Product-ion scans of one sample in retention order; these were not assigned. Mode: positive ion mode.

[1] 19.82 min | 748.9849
#Product m/z,Int.
117.088,999
124.078,524
129.087,415
157.121,763
175.129,797
177.110,993
186.122,479
215.161,401
221.132,415
230.134,344
233.172,974
409.760,367
438.781,362
447.292,421
467.313,340
496.833,581
505.335,704
525.349,551
563.375,480
612.915,507
621.416,539
679.467,406
737.505,726
747.016,372
747.155,404
747.238,477
747.271,499
747.356,610

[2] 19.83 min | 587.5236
#Product m/z,Int.
97.102,421
113.088,290
138.090,287
151.104,243
159.111,250
173.129,284
190.975,259
198.089,325
215.176,328
232.002,284
244.148,250
277.217,290
284.951,312
291.115,284
305.203,284
308.327,284
320.293,325
322.311,502
325.215,493
333.237,365
334.252,378
339.167,287
366.236,328
435.297,412
558.011,999
559.012,253
575.245,250
585.422,284

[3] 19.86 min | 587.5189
#Product m/z,Int.
97.069,410
107.083,502
120.043,410
124.071,405
145.083,396
151.130,460
167.091,428
173.076,414
191.036,414
230.053,419
247.106,433
249.979,451
259.140,387
275.133,465
287.154,456
304.232,419
306.251,497
322.302,852
335.209,999
339.245,751
381.233,562
393.977,617
455.987,552
470.268,442
558.007,474
584.511,400
585.379,507
585.450,709

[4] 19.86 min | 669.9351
#Product m/z,Int.
124.079,595
133.079,319
138.097,296
144.076,293
146.090,824
168.112,445
175.129,564
177.116,324
185.128,340
233.168,311
254.142,288
264.924,332
272.831,301
377.253,291
380.242,541
397.259,291
429.275,304
438.298,299
438.785,353
505.342,492
583.380,324
601.486,363
621.409,332
667.442,672
667.697,999
667.929,662
668.118,515
668.423,309

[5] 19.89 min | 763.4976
#Product m/z,Int.
102.067,999
117.095,338
133.085,465
143.105,358
175.132,820
188.101,324
190.119,322
208.122,365
219.114,384
233.174,329
380.240,534
389.248,611
409.263,436
447.293,420
467.311,773
496.333,348
505.334,728
525.355,492
525.851,350
554.368,334
563.378,835
564.373,324
583.396,567
583.887,441
621.426,379
679.454,477
737.501,723
738.507,341

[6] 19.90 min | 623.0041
#Product m/z,Int.
248.916,51
267.937,52
269.937,72
287.949,58
289.941,112
290.921,52
291.935,62
311.944,64
331.953,192
333.946,48
351.962,119
352.946,102
353.951,66
373.961,65
393.971,260
413.975,175
415.972,194
416.964,48
455.984,194
457.983,88
475.993,249
477.990,392
478.992,64
494.006,60
540.004,999
541.005,129
558.014,328
559.013,79

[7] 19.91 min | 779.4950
#Product m/z,Int.
117.091,999
133.086,990
146.091,747
153.099,667
157.102,631
168.108,498
173.118,584
175.130,643
186.125,671
188.103,486
193.108,565
197.074,755
215.145,617
342.220,674
351.219,705
389.247,493
415.952,508
437.287,579
438.283,688
447.288,707
467.308,593
496.325,861
496.824,588
525.339,638
621.419,643
737.502,738
738.498,555
777.499,550

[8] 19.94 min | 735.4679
#Product m/z,Int.
102.069,648
117.089,868
124.081,761
133.088,321
157.103,468
175.108,350
175.133,587
177.112,343
186.116,689
191.128,392
208.109,358
215.137,312
233.175,344
313.199,472
331.217,338
380.239,589
409.266,622
438.287,758
447.301,400
467.322,386
563.378,999
583.405,371
621.423,328
679.445,664
732.151,361
732.483,604
732.823,436
733.544,468

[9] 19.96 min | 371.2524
#Product m/z,Int.
110.095,62
120.042,57
123.114,35
124.108,46
136.111,565
148.079,35
150.091,109
150.124,89
152.066,39
176.108,50
178.157,34
205.121,33
221.213,93
222.214,36
223.114,35
224.240,69
227.118,34
232.171,34
232.210,77
233.207,52
241.134,34
260.201,162
261.203,94
282.219,57
325.267,57
353.259,999
354.259,249
355.262,40

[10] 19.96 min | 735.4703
#Product m/z,Int.
117.088,667
124.079,456
133.083,549
146.095,476
175.129,667
177.106,446
186.108,486
186.124,579
190.119,430
197.123,555
215.119,687
215.143,418
233.176,744
273.161,389
371.245,446
380.250,466
409.270,497
447.292,555
467.315,553
525.357,768
563.380,940
583.357,407
583.410,418
679.456,999
680.458,574
699.490,421
732.490,462
733.228,415

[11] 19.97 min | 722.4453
#Product m/z,Int.
109.074,442
117.088,442
124.081,431
133.080,407
145.079,288
153.101,269
168.108,524
175.112,424
175.134,594
177.112,296
186.121,628
230.121,282
233.171,461
244.163,299
371.238,385
380.243,999
389.245,595
409.267,467
429.283,284
438.786,457
447.292,667
496.327,482
505.330,409
525.356,373
554.376,267
563.367,601
601.472,288
720.503,614

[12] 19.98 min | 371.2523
#Product m/z,Int.
97.085,75
121.101,47
126.096,44
136.110,140
137.107,61
137.125,44
150.124,59
168.098,53
170.103,46
176.103,59
184.030,51
192.177,50
214.079,44
221.219,110
232.205,45
252.147,48
253.124,55
253.202,54
256.161,64
260.201,183
266.994,48
278.204,75
282.221,62
294.043,64
325.261,130
353.256,999
354.263,238
355.276,92

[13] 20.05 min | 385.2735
#Product m/z,Int.
139.109,295
166.129,203
217.131,236
234.129,385
235.118,429
237.109,358
248.193,262
251.033,203
265.184,364
283.156,358
320.198,268
321.230,251
325.177,262
325.279,209
326.186,203
332.066,257
337.229,206
340.191,245
365.256,206
383.208,411
383.247,221
383.297,999

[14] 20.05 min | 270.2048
#Product m/z,Int.
98.057,69
110.062,41
117.055,36
129.066,40
140.106,92
149.073,36
155.115,32
166.089,43
167.116,88
168.099,364
169.083,60
169.107,31
170.073,42
179.113,32
193.101,33
197.117,36
202.092,41
207.146,182
208.144,67
210.119,27
211.991,31
224.123,85
225.110,27
225.158,999
226.151,195
230.143,46
244.149,46
253.134,28

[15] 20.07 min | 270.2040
#Product m/z,Int.
98.060,295
103.119,33
126.089,47
139.122,33
140.062,38
140.102,150
141.105,56
148.077,48
167.118,235
168.099,458
169.085,35
169.106,73
179.115,93
197.127,32
207.146,380
208.149,39
225.158,999
226.147,316
231.125,41
241.195,41

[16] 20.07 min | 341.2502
#Product m/z,Int.
132.993,543
136.114,594
147.111,485
217.101,550
241.164,709
255.158,521
255.282,608
264.100,999
281.166,644
282.166,500
295.187,507
298.155,637
325.251,521
339.221,912
339.350,514

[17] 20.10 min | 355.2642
#Product m/z,Int.
117.040,561
131.075,462
158.098,408
164.994,384
169.090,349
178.099,423
217.077,586
224.097,384
224.124,502
276.126,330
294.176,423
296.004,364
309.177,527
311.205,945
312.213,339
314.203,600
329.145,428
353.257,999
353.372,487

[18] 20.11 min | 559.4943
#Product m/z,Int.
97.100,408
141.088,359
147.003,373
179.091,337
183.093,324
216.923,999
222.047,430
226.952,808
242.055,382
242.851,453
277.217,390
325.218,515
375.204,404
376.277,413
377.246,617
379.287,337
384.272,373
393.280,493
402.024,470
407.030,426
416.030,333
442.219,342
443.340,342
488.291,448
499.496,337
513.388,586
524.415,337
556.261,346

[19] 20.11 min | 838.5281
#Product m/z,Int.
117.087,557
186.124,964
199.090,337
216.931,425
244.160,349
247.827,380
273.178,343
351.229,347
389.253,343
409.769,386
417.769,382
429.285,692
438.284,910
467.310,999
467.809,388
496.320,448
525.360,398
525.851,500
554.380,367
563.373,394
583.389,370
641.438,613
679.457,622
737.503,339
795.548,435
820.073,335
834.565,374
834.826,760

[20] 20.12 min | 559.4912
#Product m/z,Int.
131.001,464
132.012,362
148.932,315
158.965,543
186.109,433
203.027,267
216.919,999
218.918,275
226.943,311
229.003,338
231.090,334
243.168,386
251.031,834
275.164,319
292.187,330
302.060,295
323.190,267
325.238,523
371.248,397
385.143,267
403.276,334
446.945,287
515.312,480
522.306,267
524.854,401
525.889,445
554.375,315
557.456,338

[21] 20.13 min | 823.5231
#Product m/z,Int.
102.069,292
115.074,452
117.087,488
168.102,452
186.120,999
215.146,750
237.142,377
252.143,362
352.905,447
366.008,332
389.253,460
409.259,456
438.285,373
438.781,358
467.301,381
467.802,484
487.331,501
495.313,286
496.329,377
496.824,350
505.327,394
518.041,305
612.425,490
679.457,313
737.514,588
760.507,324
795.555,456
821.355,360

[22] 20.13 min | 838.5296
#Product m/z,Int.
117.092,965
133.082,840
157.099,727
175.131,874
215.141,502
233.171,475
244.166,500
274.185,527
380.230,546
400.263,610
415.936,742
438.292,901
438.796,733
447.288,521
467.317,549
496.327,680
554.374,546
563.375,561
612.408,858
670.458,564
679.456,671
737.497,616
795.549,736
823.043,536
823.575,582
834.312,935
834.551,999
835.560,659

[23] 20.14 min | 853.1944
#Product m/z,Int.
133.085,589
157.100,364
173.116,666
175.114,395
177.111,404
186.122,441
218.917,367
221.131,350
245.161,347
273.184,569
299.067,398
380.256,398
409.270,666
413.949,361
438.287,489
496.826,606
525.353,524
554.374,395
641.429,395
705.475,347
729.974,430
783.575,353
834.325,436
834.587,455
849.071,694
849.240,395
850.583,475
851.555,999

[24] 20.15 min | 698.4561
#Product m/z,Int.
117.088,387
157.099,537
217.125,391
226.950,773
233.176,550
251.035,433
286.877,382
380.236,606
389.254,401
438.286,350
438.787,372
447.295,540
467.325,423
473.975,418
496.326,805
505.336,343
554.377,501
554.870,477
621.411,396
670.467,493
678.680,506
679.192,528
695.036,669
695.467,537
695.862,931
695.959,999
696.463,713
696.711,457

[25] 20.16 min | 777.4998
#Product m/z,Int.
117.085,421
146.091,436
153.100,302
157.118,662
175.130,999
186.122,507
215.154,357
226.951,370
233.173,312
264.173,456
273.183,610
313.202,428
331.200,361
353.234,270
357.902,339
371.234,299
380.237,441
389.253,394
409.262,365
438.781,383
467.307,354
496.322,490
525.340,600
583.386,370
758.032,377
775.188,306
775.563,423
775.854,525

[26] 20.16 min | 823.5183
#Product m/z,Int.
147.100,374
157.115,397
175.131,756
186.124,999
215.141,417
216.928,384
226.952,394
228.815,623
281.848,407
409.266,560
429.273,570
438.302,349
447.296,793
455.323,354
458.307,567
467.311,575
467.807,620
473.971,422
496.321,878
525.342,379
525.843,477
612.422,733
621.411,344
628.906,432
670.968,392
737.517,500
795.543,346
821.571,705

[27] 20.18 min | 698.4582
#Product m/z,Int.
128.075,360
131.096,343
146.100,316
173.150,691
177.074,373
216.922,368
226.955,778
239.141,343
377.247,313
409.270,544
513.346,318
525.318,373
598.917,318
621.430,383
641.984,390
673.781,425
679.191,455
680.478,333
695.003,432
695.447,999
695.730,360
695.964,760
696.000,566
696.063,726
696.226,415
696.437,474
696.478,479
696.666,318

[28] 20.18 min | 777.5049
#Product m/z,Int.
117.090,586
118.094,310
124.080,319
157.123,471
216.921,310
226.953,779
244.168,368
273.189,999
331.226,368
380.247,305
387.002,685
438.293,581
445.963,382
447.284,597
467.817,492
468.299,307
496.331,458
525.846,404
532.017,332
583.890,348
641.944,467
737.491,312
738.511,316
751.498,543
758.505,429
762.529,316
775.519,626
775.822,536

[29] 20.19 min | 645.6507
#Product m/z,Int.
132.991,279
216.915,279
226.951,585
251.033,568
277.207,264
376.104,316
379.250,289
383.215,264
388.258,372
432.733,260
445.264,326
447.284,279
471.305,274
496.329,260
496.832,260
583.398,308
621.426,260
632.789,304
634.683,264
641.116,257
643.429,372
643.503,313
643.644,272
643.844,416
644.115,999

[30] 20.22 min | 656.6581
#Product m/z,Int.
131.005,351
134.999,261
168.107,308
216.919,403
226.944,999
233.175,300
251.030,975
316.858,274
380.246,387
384.967,269
387.011,306
421.254,369
438.290,324
455.199,285
466.340,324
489.334,285
554.866,269
596.402,300
616.066,269
621.412,364
641.899,300
642.645,343
646.028,277
654.436,451
654.632,264
654.833,662
655.065,340

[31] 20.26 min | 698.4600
#Product m/z,Int.
158.961,193
168.105,175
173.148,201
185.131,90
186.124,91
226.949,875
251.030,119
354.903,100
362.920,272
380.233,96
430.914,178
438.298,123
438.798,106
445.286,124
496.335,102
583.400,99
667.927,100
670.467,99
678.444,165
678.692,336
678.936,145
679.206,176
683.675,89
683.885,114
684.447,93
695.260,138
695.466,999
696.462,349

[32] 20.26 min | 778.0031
#Product m/z,Int.
157.121,316
158.964,407
177.118,405
215.150,500
226.948,929
302.712,341
352.897,259
380.253,529
389.244,296
409.755,350
445.267,276
447.289,276
467.303,420
487.317,278
493.328,330
496.331,403
583.392,278
621.420,287
751.844,272
757.505,380
758.254,372
758.503,440
758.746,343
773.510,296
774.493,338
775.518,418
775.846,289
776.265,999

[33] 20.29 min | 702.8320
#Product m/z,Int.
158.960,235
159.963,28
226.949,999
227.947,35
251.031,26
294.946,45
362.935,82
429.274,24
430.920,45
525.344,21
621.423,31
641.436,35
678.131,22
689.458,24
689.859,26
696.771,24
698.477,24
698.897,36
699.000,287
699.416,41
699.496,327
700.002,135
700.399,33
700.455,42
700.499,102
700.719,105
700.972,104
701.058,23

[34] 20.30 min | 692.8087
#Product m/z,Int.
158.961,242
216.919,558
226.949,999
227.959,45
321.214,56
352.895,104
354.895,64
362.926,197
380.737,42
397.254,41
408.281,47
420.882,73
435.285,46
525.346,47
525.851,47
554.380,41
583.884,77
621.419,48
641.428,45
663.655,43
677.928,48
678.676,50
679.445,49
689.461,113
689.703,196
689.955,181
690.204,47
690.446,50

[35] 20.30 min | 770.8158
#Product m/z,Int.
117.092,34
147.001,35
158.961,156
199.094,31
226.949,999
294.934,74
352.887,46
362.920,309
377.244,40
409.251,44
409.775,33
430.914,171
447.290,61
467.301,54
469.312,32
496.322,41
516.355,35
525.358,40
563.389,32
583.404,42
584.405,35
634.932,31
754.511,71
767.543,40
768.550,72
768.765,53
769.021,95
769.264,175

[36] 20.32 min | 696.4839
#Product m/z,Int.
158.964,167
173.155,328
177.107,159
185.132,169
214.153,221
216.919,463
218.919,367
226.949,999
231.190,169
233.175,135
251.184,123
289.236,142
352.896,116
354.895,129
362.920,153
371.245,118
409.265,133
420.889,292
429.279,145
447.283,153
487.320,185
496.340,206
505.330,153
554.376,171
563.376,171
679.445,120
693.447,169
693.475,166

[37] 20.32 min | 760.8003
#Product m/z,Int.
158.958,179
190.118,105
216.920,411
218.916,229
226.946,999
233.174,90
284.902,66
352.896,371
354.884,68
362.920,123
387.221,60
396.234,62
400.252,66
420.884,208
430.906,78
467.308,104
496.311,81
525.345,69
525.858,61
555.233,57
583.391,77
737.499,63
757.479,63
758.007,188
758.271,116
758.499,258
758.749,219
758.994,143

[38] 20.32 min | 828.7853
#Product m/z,Int.
158.959,162
165.107,185
216.919,593
218.914,156
226.948,999
352.892,546
354.891,107
362.922,704
420.881,899
422.878,205
430.912,307
467.311,109
488.871,307
490.858,117
498.895,143
525.351,111
537.686,110
556.851,242
558.850,214
621.414,129
624.845,244
675.480,143
795.537,137
809.217,163
824.548,120
825.525,137
826.639,111
826.815,138

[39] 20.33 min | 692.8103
#Product m/z,Int.
146.094,117
158.961,381
173.151,178
216.922,406
218.919,152
226.948,999
228.814,65
251.035,69
351.231,67
352.904,97
438.784,65
447.288,84
495.263,67
505.332,75
525.340,88
583.893,67
601.400,77
612.407,67
622.420,74
670.464,70
671.485,73
678.451,96
679.454,66
689.444,75
689.635,72
689.692,93
689.960,81
690.269,91

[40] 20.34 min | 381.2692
#Product m/z,Int.
112.073,136
126.088,163
149.057,36
157.132,41
164.107,35
178.082,107
178.121,51
180.101,147
182.114,25
206.116,108
225.157,135
226.163,29
234.110,411
235.117,44
236.128,134
237.130,38
263.139,70
263.173,44
265.152,63
279.168,198
280.181,27
291.169,844
292.170,116
293.183,36
306.215,27
322.212,85
336.225,999
337.227,130

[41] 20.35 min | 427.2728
#Product m/z,Int.
107.085,99
111.052,30
113.105,70
158.123,36
167.105,179
168.110,63
185.116,88
198.185,41
209.102,33
210.148,107
212.138,52
213.111,73
220.130,31
270.169,86
298.163,999
299.166,144
309.326,40
325.176,60
327.194,90
328.193,32
364.224,93
365.227,48
382.229,641
383.239,90
384.237,50
409.276,215
410.294,53
425.287,37

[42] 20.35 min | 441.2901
#Product m/z,Int.
125.092,69
132.064,59
168.112,53
177.156,61
181.123,135
182.126,97
194.127,51
199.130,97
208.101,61
209.114,68
210.152,49
226.142,77
236.988,48
244.923,60
270.169,72
298.162,180
312.178,999
313.171,112
314.176,61
315.272,58
364.183,62
378.235,108
382.227,243
396.245,624
397.258,114
399.266,54
423.290,275
424.287,65

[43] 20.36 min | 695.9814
#Product m/z,Int.
115.109,139
158.965,331
168.104,198
173.148,239
216.921,416
218.915,163
223.129,135
226.948,999
231.194,522
255.149,153
352.895,154
380.248,223
389.250,179
409.264,148
420.890,133
487.320,206
496.321,133
554.374,259
563.377,165
583.387,188
621.421,137
641.435,147
678.688,193
679.465,134
692.478,291
692.786,207
693.141,212
693.453,331

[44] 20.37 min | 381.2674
#Product m/z,Int.
112.074,168
126.089,199
157.133,87
166.083,62
168.100,54
178.090,91
178.122,90
179.126,44
180.099,120
182.117,61
206.116,204
225.159,183
234.111,504
235.115,57
236.128,146
263.138,76
263.171,82
265.157,53
273.157,68
279.165,224
291.169,992
292.174,131
293.185,49
306.213,58
318.216,40
322.209,53
336.224,999
337.226,159

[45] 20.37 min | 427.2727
#Product m/z,Int.
103.124,101
153.094,99
158.956,177
164.993,103
166.089,112
167.100,146
168.082,83
185.116,157
195.097,72
196.129,81
213.108,84
226.141,71
252.164,73
270.171,141
280.151,256
298.126,98
298.165,999
299.163,190
325.210,133
339.220,113
364.219,128
380.188,92
381.295,119
382.232,922
383.235,264
409.285,191
410.279,114
410.301,110

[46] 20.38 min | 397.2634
#Product m/z,Int.
118.081,69
126.088,79
148.116,43
178.115,61
182.112,41
187.028,38
206.114,122
208.188,37
209.122,77
225.155,45
234.115,43
237.127,43
247.095,37
263.171,116
289.142,38
291.168,556
292.173,115
293.174,58
317.181,49
319.282,42
336.227,999
337.212,45
338.232,46
354.217,39
370.246,43
379.176,40
394.410,42
395.378,47

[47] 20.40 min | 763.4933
#Product m/z,Int.
101.071,468
115.073,441
117.086,430
140.063,480
158.960,495
173.109,477
175.128,483
177.108,540
201.137,439
215.142,716
216.915,441
226.945,999
342.220,575
354.891,397
377.222,489
415.933,430
438.792,653
458.321,421
496.823,686
505.333,573
554.879,581
583.387,468
612.920,537
622.421,433
737.505,832
744.521,549
747.809,630
760.513,403

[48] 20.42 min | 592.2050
#Product m/z,Int.
281.039,76
295.052,67
319.061,67
321.032,108
337.072,71
413.174,137
415.162,72
424.156,89
425.159,68
441.166,116
459.182,68
477.204,75
505.195,201
507.188,88
523.210,630
524.211,225
525.204,145
533.194,575
534.199,106
535.190,196
551.202,999
552.206,403
553.202,405
554.211,102
569.220,443
570.223,228
571.214,257
587.219,78

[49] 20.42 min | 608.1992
#Product m/z,Int.
350.136,63
356.108,87
372.139,66
384.109,185
386.129,71
438.158,74
457.170,62
466.149,87
470.165,55
521.194,126
533.187,60
539.208,77
539.254,62
540.236,94
549.186,422
551.190,162
567.201,999
568.203,325
569.195,270
570.193,68
585.211,371
586.217,146
587.210,171
588.222,126
603.221,319
604.230,61
605.223,150
606.462,72

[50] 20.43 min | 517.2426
#Product m/z,Int.
115.962,61
137.061,79
138.065,59
139.010,71
143.114,58
150.057,97
152.111,67
203.125,67
206.037,155
214.922,93
258.163,59
276.109,62
293.198,67
345.106,68
360.183,70
391.046,63
414.017,59
445.278,82
455.261,169
473.280,415
474.280,224
486.265,65
497.793,64
499.182,71
499.258,999
500.261,315
501.263,58
515.350,84

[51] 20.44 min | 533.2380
#Product m/z,Int.
113.070,98
113.095,117
115.079,137
179.970,96
183.138,109
186.053,117
201.164,113
224.168,131
243.014,106
276.025,115
282.277,116
293.185,142
301.955,105
302.974,103
304.091,103
320.695,134
355.259,100
390.238,202
408.258,343
429.248,111
443.264,103
465.245,105
471.253,101
485.251,116
489.265,328
497.234,204
515.251,999
516.253,442

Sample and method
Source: Pseudoalteromonas sp.
Acquired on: maXis
Strain: CO133X
Treatment: monoculture (no partner)
Medium: M1 agar
Extract: ethyl acetate
Dataset: Pseudoalteromonas sp. genome mining.
Repository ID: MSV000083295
